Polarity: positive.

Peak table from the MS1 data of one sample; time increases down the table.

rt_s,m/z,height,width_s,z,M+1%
511,517.386,2.4e4,4,1,28
511,556.457,2.0e4,4,1,28
511,229.139,9.6e3,64,-,-
511,584.488,5.3e3,4,1,38
511,540.461,4.9e3,4,1,34
512,473.361,7.9e3,5,-,-
512,512.428,6.3e3,3,1,34
512,807.562,6.1e3,5,-,-
513,149.081,5.3e3,51,-,-
515,220.023,5.5e3,7,-,-
515,413.474,1.5e4,2,-,-
515,149.023,1.2e4,5,-,-
515,429.240,5.9e3,4,1,25
516,166.105,6.5e3,16,-,-
517,261.130,8.0e3,30,-,-
518,788.606,5.4e3,2,-,-
519,425.215,8.4e3,41,1,22
519,261.133,7.6e3,3,-,-
520,459.302,9.2e3,3,1,29
520,220.026,5.8e3,7,1,16
521,234.040,2.1e4,148,-,-
521,550.628,8.4e3,5,1,39
521,248.055,4.4e3,15,-,-
521,766.568,6.2e3,15,1,45
524,229.142,7.2e3,3,-,-
526,236.070,4.7e3,8,-,-
527,220.026,5.8e3,5,-,-
527,166.104,6.2e3,46,-,-
528,229.142,7.1e3,2,-,-
530,220.023,5.1e3,6,-,-
531,312.324,1.1e4,5,1,22
532,441.297,5.2e3,7,1,31
534,220.026,5.1e3,3,-,-
534,520.509,6.4e3,8,1,40
540,332.333,1.6e4,2,-,-
540,312.324,8.1e3,2,1,5
540,316.932,7.3e3,1,-,-
540,280.097,6.9e3,2,-,-
541,147.931,1.7e4,68,-,-
541,781.552,4.3e3,32,-,-
543,149.931,1.7e4,68,-,-
546,229.142,6.1e3,6,-,-
547,217.107,5.7e3,2,-,-
553,220.023,5.2e3,3,-,-
554,220.026,5.0e3,8,-,-
564,279.096,8.3e3,3,-,-
565,229.139,6.5e3,3,-,-
570,279.094,3.7e4,1,1,17
570,284.296,2.6e4,3,-,-
570,332.334,1.8e4,2,-,-
570,310.313,1.0e4,2,-,-
570,140.999,8.3e3,1,-,-
570,167.991,4.4e3,1,-,-
571,229.139,8.4e3,3,-,-
571,359.241,4.8e3,61,-,-
572,220.026,4.7e3,7,-,-
573,553.628,7.4e3,2,1,4
573,220.023,5.6e3,20,-,-
573,569.365,4.9e3,5,1,31
584,761.579,4.9e3,4,-,-
589,229.139,8.0e3,18,-,-
590,185.114,5.6e3,54,-,-
592,217.104,9.5e3,84,-,-
593,229.142,8.1e3,5,-,-
595,236.070,4.4e3,17,1,20
595,229.139,8.6e3,4,-,-
595,217.107,9.4e3,2,-,-
596,220.026,4.7e3,3,-,-
597,236.073,4.4e3,3,-,-
600,304.302,4.8e4,2,-,-
600,332.333,1.5e4,2,-,-
600,312.329,1.0e4,2,-,-
600,316.928,7.5e3,2,-,-
600,318.929,5.2e3,3,-,-
601,236.073,6.2e3,5,1,15
601,359.240,5.3e3,45,-,-
601,229.139,9.5e3,27,-,-
602,125.084,2.3e4,140,-,-
602,109.075,6.1e3,146,-,-
604,488.357,5.4e3,49,-,-
607,229.142,8.2e3,3,-,-
607,620.436,4.3e3,29,-,-
608,123.091,1.3e4,145,-,-
609,558.489,5.0e3,5,1,35
610,236.073,5.6e3,3,-,-
613,430.377,1.3e4,5,1,26
613,429.373,2.1e4,4,-,-
614,236.070,5.4e3,5,-,-
624,236.073,5.6e3,8,-,-
628,220.023,5.9e3,38,-,-
628,236.070,5.3e3,2,-,-
630,138.102,8.3e3,141,-,-
630,279.097,5.1e4,3,1,19
630,369.353,4.7e4,1,1,34
630,310.313,1.1e4,2,-,-
630,393.214,9.6e3,1,-,-
630,316.933,7.5e3,2,-,-
630,167.991,5.9e3,2,-,-
630,212.073,4.9e3,2,-,-
631,111.091,1.2e4,77,1,10
631,150.102,6.2e3,80,-,-
631,97.076,7.5e3,4,-,-
632,125.086,2.3e4,4,-,-
632,149.082,5.1e3,116,-,-
634,102.128,2.9e4,6,1,7
634,185.114,8.7e3,5,-,-
634,437.195,6.8e3,6,-,-
635,149.931,1.3e4,2,-,-
635,879.737,4.7e3,3,-,-
635,413.266,5.7e4,2,1,20
635,625.391,5.0e4,2,1,29
635,405.261,5.0e4,3,1,19
635,147.103,4.2e4,2,-,-
635,106.059,2.8e4,1,-,-
635,118.122,2.8e4,6,-,-
635,669.418,2.8e4,3,1,34
635,158.964,2.7e4,3,-,-
635,361.234,2.2e4,2,-,-
635,359.239,1.5e4,3,-,-
635,121.966,1.4e4,2,-,-
635,713.443,1.3e4,2,1,33
635,236.070,1.3e4,2,1,12
635,217.104,1.2e4,40,-,-
635,229.139,9.8e3,3,-,-
635,532.386,7.5e3,3,1,32
635,123.963,7.0e3,2,-,-
635,326.876,6.9e3,3,-,-
635,301.075,6.5e3,3,1,22
635,425.214,6.2e3,3,-,-
635,441.297,5.5e3,2,-,-
635,254.138,4.9e3,3,-,-
635,204.123,4.8e3,3,-,-
635,447.906,4.7e3,2,-,-
635,165.113,3.0e4,1,-,-
635,148.087,1.3e4,3,-,-
635,189.113,7.0e3,6,-,-
635,207.123,4.9e3,3,-,-
635,162.102,4.6e3,44,-,-
636,230.141,5.5e4,1,-,-
636,828.550,5.2e4,2,1,26
636,349.183,5.1e4,2,1,13
636,305.156,3.3e4,2,1,11
636,261.130,3.3e4,2,-,-
636,854.565,2.2e4,2,-,-
636,820.518,1.9e4,2,-,-
636,309.089,9.7e3,2,-,-
636,846.531,9.5e3,2,-,-
636,163.097,9.3e3,4,-,-
636,231.138,7.4e3,3,-,-
636,880.583,4.8e3,1,-,-
636,830.564,6.0e4,2,1,28
636,766.564,5.0e4,2,-,-
636,741.532,4.8e4,1,-,-
636,790.557,3.5e4,2,1,55
636,858.594,3.2e4,2,1,40
636,723.494,2.9e4,2,-,-
636,816.581,2.9e4,2,1,42
636,666.484,2.6e4,1,-,-
636,793.554,1.7e4,2,-,-
636,856.575,1.6e4,2,-,-
636,912.522,1.5e4,2,-,-
636,860.612,1.3e4,2,1,33
636,884.603,7.5e3,1,-,-
636,344.300,7.3e3,2,-,-
636,866.511,5.6e3,2,-,-
636,819.599,5.4e3,1,-,-
636,239.966,5.0e4,2,-,-
636,703.844,4.7e4,1,-,-
636,344.876,4.4e4,1,-,-
636,742.533,4.0e4,3,1,36
636,232.927,3.7e4,1,-,-
636,474.833,3.5e4,1,-,-
636,844.531,3.4e4,2,-,-
636,751.050,2.8e4,1,1,50
636,776.554,2.6e4,2,1,44
636,728.521,2.6e4,2,-,-
636,810.887,2.6e4,1,-,-
636,779.554,2.4e4,1,2,74
636,494.809,2.0e4,2,-,-
636,786.884,1.9e4,1,-,-
636,385.898,1.7e4,2,-,-
636,776.058,1.3e4,1,-,-
636,870.544,1.3e4,1,-,-
636,842.519,1.3e4,1,-,-
636,257.939,1.2e4,2,-,-
636,738.526,1.2e4,2,-,-
636,894.538,1.1e4,2,-,-
636,405.789,1.1e4,2,-,-
636,773.501,1.1e4,2,-,-
636,750.040,1.0e4,2,-,-
636,216.950,9.5e3,2,-,-
636,461.803,8.7e3,2,-,-
636,722.521,8.6e3,2,-,-
636,874.546,7.7e3,3,-,-
636,437.784,7.5e3,2,-,-
636,785.069,7.4e3,1,-,-
636,503.295,6.8e3,2,-,-
636,544.335,6.7e3,2,-,-
636,417.294,6.0e3,3,-,-
636,803.519,5.6e3,3,-,-
636,184.072,6.2e4,2,-,-
636,411.769,6.1e4,2,2,48
636,774.608,5.6e4,3,1,32
636,718.574,5.5e4,2,1,35
636,772.610,4.8e4,2,1,41
636,603.534,4.8e4,2,1,39
636,391.777,3.6e4,1,2,61
636,770.608,3.6e4,1,1,36
636,745.594,3.5e4,2,-,-
636,385.755,3.3e4,2,2,44
636,689.558,3.3e4,2,1,42
636,410.763,3.2e4,2,2,55
636,763.602,3.1e4,2,-,-
636,381.741,3.0e4,2,2,46
636,464.749,3.0e4,2,2,51
636,386.760,2.9e4,2,2,36
636,577.519,2.9e4,3,1,37
636,321.210,2.9e4,2,-,-
636,702.541,2.7e4,2,-,-
636,362.256,2.7e4,2,-,-
636,730.523,2.6e4,2,-,-
636,319.194,2.6e4,2,-,-
636,392.778,2.4e4,2,-,-
636,700.529,2.3e4,2,1,57
636,707.540,2.1e4,2,-,-
636,721.580,2.1e4,2,-,-
636,273.914,2.1e4,3,-,-
636,716.515,2.0e4,2,-,-
636,426.320,2.0e4,2,2,45
636,394.749,2.0e4,2,2,48
636,361.270,1.8e4,2,-,-
636,824.533,1.8e4,3,1,49
636,797.622,1.7e4,2,-,-
636,736.586,1.7e4,2,-,-
636,575.503,1.7e4,3,-,-
636,476.312,1.6e4,2,-,-
636,764.052,1.6e4,1,2,91
636,336.220,1.5e4,2,-,-
636,383.789,1.5e4,2,-,-
636,404.785,1.5e4,2,-,-
636,594.485,1.4e4,2,-,-
636,343.788,1.4e4,2,-,-
636,805.063,1.4e4,2,-,-
636,463.742,1.3e4,2,-,-
636,489.757,1.3e4,1,-,-
636,423.767,1.3e4,2,2,41
636,779.052,1.2e4,1,-,-
636,382.751,1.2e4,2,-,-
636,793.075,1.2e4,1,-,-
636,490.811,1.2e4,2,-,-
636,331.844,1.2e4,3,-,-
636,477.756,1.1e4,2,-,-
636,345.210,1.1e4,2,-,-
636,384.283,1.1e4,2,-,-
636,822.643,9.7e3,2,1,52
636,759.053,9.7e3,1,-,-
636,385.277,9.6e3,2,-,-
636,380.768,9.1e3,2,2,56
636,583.509,8.5e3,2,-,-
636,599.500,8.4e3,3,-,-
636,723.044,8.2e3,1,-,-
636,476.747,8.1e3,2,-,-
636,369.742,8.0e3,2,-,-
636,360.849,7.9e3,2,-,-
636,417.795,7.4e3,2,-,-
636,346.256,6.6e3,2,-,-
636,611.540,6.5e3,2,-,-
636,798.072,6.5e3,1,-,-
636,772.058,6.4e3,1,-,-
636,719.428,6.3e3,2,-,-
636,773.060,5.6e3,1,-,-
636,760.044,5.3e3,1,-,-
636,592.464,5.2e3,1,-,-
636,475.215,5.1e3,2,-,-
636,549.483,5.1e3,2,-,-
636,484.286,4.7e3,2,-,-
636,522.355,4.4e3,1,-,-
637,627.535,3.4e4,3,1,42
637,413.785,2.5e4,2,2,42
637,247.891,2.5e4,2,-,-
637,364.261,2.1e4,3,-,-
637,395.760,1.8e4,3,-,-
637,601.520,1.6e4,3,1,34
637,347.817,1.5e4,9,-,-
637,242.913,1.4e4,3,-,-
637,472.736,1.2e4,2,2,41
637,143.980,1.1e4,3,-,-
637,717.593,1.1e4,2,-,-
637,335.164,8.8e3,2,-,-
637,548.408,8.7e3,2,-,-
637,625.524,8.7e3,2,1,44
637,803.504,8.6e3,1,-,-
637,339.289,7.8e3,2,-,-
637,497.195,7.2e3,2,-,-
637,264.268,7.1e3,2,-,-
637,265.900,6.3e3,7,-,-
637,674.509,5.8e3,2,-,-
637,471.720,5.6e3,2,-,-
637,481.228,5.6e3,3,-,-
637,450.296,5.5e3,2,-,-
637,473.729,5.4e3,2,-,-
637,463.259,5.3e3,3,-,-
637,373.754,4.3e3,3,-,-
637,287.888,2.6e4,3,-,-
637,627.530,2.5e4,3,1,56
637,407.757,2.2e4,2,2,51
637,421.227,1.4e4,2,-,-
637,299.891,1.1e4,3,1,32
637,337.180,9.7e3,2,-,-
637,370.754,8.7e3,3,-,-
637,408.771,8.7e3,3,-,-
637,370.249,8.4e3,2,-,-
637,432.764,7.7e3,2,-,-
637,359.165,7.4e3,2,-,-
637,420.761,5.8e3,2,-,-
637,98.961,4.0e4,4,-,-
637,163.989,3.2e4,2,-,-
637,100.956,1.7e4,4,-,-
637,379.755,9.1e3,3,-,-
637,303.884,8.4e3,8,-,-
637,246.864,6.9e3,3,-,-
638,96.961,5.4e4,6,-,-
638,165.985,3.7e4,4,-,-
638,124.956,2.0e4,4,-,-
638,943.397,1.7e4,1,1,41
638,167.985,1.0e4,3,-,-
638,955.431,8.8e3,1,-,-
638,969.409,6.6e3,2,-,-
638,407.247,4.6e3,1,-,-
638,135.991,4.3e3,3,-,-
638,241.884,3.5e4,3,-,-
638,174.954,2.9e4,3,-,-
638,225.911,2.2e4,3,1,18
638,369.351,1.9e4,4,1,27
638,254.915,8.9e3,2,-,-
638,238.943,8.3e3,4,-,-
638,197.916,6.7e3,3,-,-
638,108.961,6.2e3,6,-,-
638,213.889,5.4e3,3,-,-
638,100.510,4.4e3,6,-,-
638,172.957,6.0e4,3,-,-
638,230.141,4.2e4,3,-,-
638,131.929,3.4e4,3,-,-
638,247.167,1.9e4,5,-,-
638,126.958,1.4e4,10,-,-
638,133.927,1.4e4,3,-,-
638,125.082,1.1e4,7,-,-
638,91.504,1.0e4,6,-,-
638,186.955,8.9e3,7,-,-
638,163.098,8.7e3,5,-,-
638,272.933,7.7e3,2,-,-
638,149.081,6.8e3,5,-,-
638,148.086,6.1e3,5,-,-
638,243.919,5.8e3,5,-,-
638,277.856,5.8e3,3,-,-
638,223.987,5.7e3,2,-,-
638,209.938,4.6e3,2,-,-
638,294.865,4.5e3,4,-,-
638,189.115,4.4e3,3,-,-
638,296.859,4.3e3,3,-,-
639,124.086,5.8e4,6,-,-
639,142.976,3.8e4,10,-,-
639,90.507,2.5e4,5,-,-
639,111.983,2.3e4,19,-,-
639,184.002,1.5e4,12,-,-
639,68.993,1.3e4,9,-,-
639,99.512,9.1e3,6,-,-
639,155.974,6.6e3,3,-,-
639,117.959,6.2e3,5,-,-
639,201.974,4.7e3,4,-,-
639,184.984,4.5e3,7,-,-
639,266.935,4.3e3,3,-,-
639,127.966,8.5e3,6,-,-
639,90.008,5.2e3,3,-,-
639,184.987,4.6e3,4,-,-
639,276.895,1.2e4,35,-,-
639,98.512,1.1e4,18,-,-
639,278.891,1.0e4,6,-,-
639,165.113,8.6e3,5,-,-
639,156.984,8.2e3,5,-,-
639,149.956,6.7e3,7,-,-
639,136.462,5.4e3,7,-,-
640,169.977,4.4e4,20,-,-
640,258.887,1.7e4,24,-,-
640,89.507,5.2e4,15,-,-
640,118.065,1.2e4,11,1,11
640,244.946,4.8e3,2,-,-
640,215.924,4.6e3,3,-,-
640,81.521,2.6e4,9,-,-
640,247.891,1.9e4,6,-,-
640,189.960,4.8e3,6,-,-
641,260.925,2.3e4,11,-,-
641,61.008,8.6e3,9,-,-
641,82.014,6.9e3,16,-,-
641,392.815,1.3e4,8,1,14
641,288.920,9.9e3,6,-,-
642,219.899,3.0e4,9,-,-
642,112.955,2.2e4,13,-,-
642,275.888,1.6e4,9,-,-
642,156.041,6.8e3,8,-,-
